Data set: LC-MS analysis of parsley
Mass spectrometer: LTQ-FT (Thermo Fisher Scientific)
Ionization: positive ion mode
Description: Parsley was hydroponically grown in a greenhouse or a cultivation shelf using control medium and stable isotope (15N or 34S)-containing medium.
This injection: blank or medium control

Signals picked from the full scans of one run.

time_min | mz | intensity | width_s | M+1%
102.15 | 488.2706 | 6.8e3 | 149 | -
102.15 | 640.5595 | 6.7e3 | 25 | -
102.15 | 572.3798 | 5.3e3 | 13 | -
102.15 | 688.5351 | 5.2e3 | 19 | -
102.15 | 584.4891 | 4.8e3 | 17 | -
102.19 | 518.0907 | 9.1e3 | 208 | -
102.19 | 519.5874 | 8.7e3 | 259 | -
102.19 | 374.2176 | 7.2e3 | 23 | -
102.19 | 604.3336 | 6.8e3 | 52 | -
102.19 | 546.3125 | 6.1e3 | 44 | -
102.19 | 670.7122 | 5.1e3 | 25 | -
102.19 | 1000.2894 | 4.2e3 | 19 | -
102.22 | 867.4629 | 6.8e3 | 17 | -
102.22 | 488.2857 | 6.6e3 | 62 | -
102.22 | 538.2864 | 6.5e3 | 84 | -
102.22 | 350.2175 | 6.2e3 | 77 | -
102.22 | 404.2283 | 5.6e3 | 25 | -
102.22 | 520.9661 | 5.5e3 | 15 | -
102.22 | 527.0741 | 5.2e3 | 10 | -
102.22 | 698.5929 | 5.2e3 | 17 | -
102.22 | 714.5164 | 4.8e3 | 13 | -
102.22 | 626.4645 | 4.5e3 | 19 | -
102.26 | 1118.8718 | 6.6e3 | 21 | -
102.26 | 481.2422 | 6.3e3 | 10 | -
102.26 | 626.3756 | 6.1e3 | 25 | -
102.26 | 546.3642 | 5.2e3 | 27 | -
102.26 | 539.2840 | 5.1e3 | 27 | -
102.26 | 425.0062 | 4.9e3 | 14 | -
102.26 | 490.3377 | 4.1e3 | 10 | -
102.29 | 1057.2980 | 9.4e3 | 29 | -
102.29 | 381.0477 | 8.1e3 | 14 | -
102.29 | 1112.9909 | 8.0e3 | 12 | -
102.29 | 425.0113 | 6.8e3 | 16 | -
102.29 | 1369.3894 | 6.7e3 | 60 | -
102.29 | 502.3016 | 6.6e3 | 19 | -
102.29 | 356.4638 | 6.5e3 | 14 | -
102.29 | 424.3061 | 6.4e3 | 33 | -
102.29 | 610.3437 | 6.3e3 | 112 | -
102.29 | 662.3749 | 5.4e3 | 29 | -
102.29 | 686.5581 | 5.2e3 | 31 | -
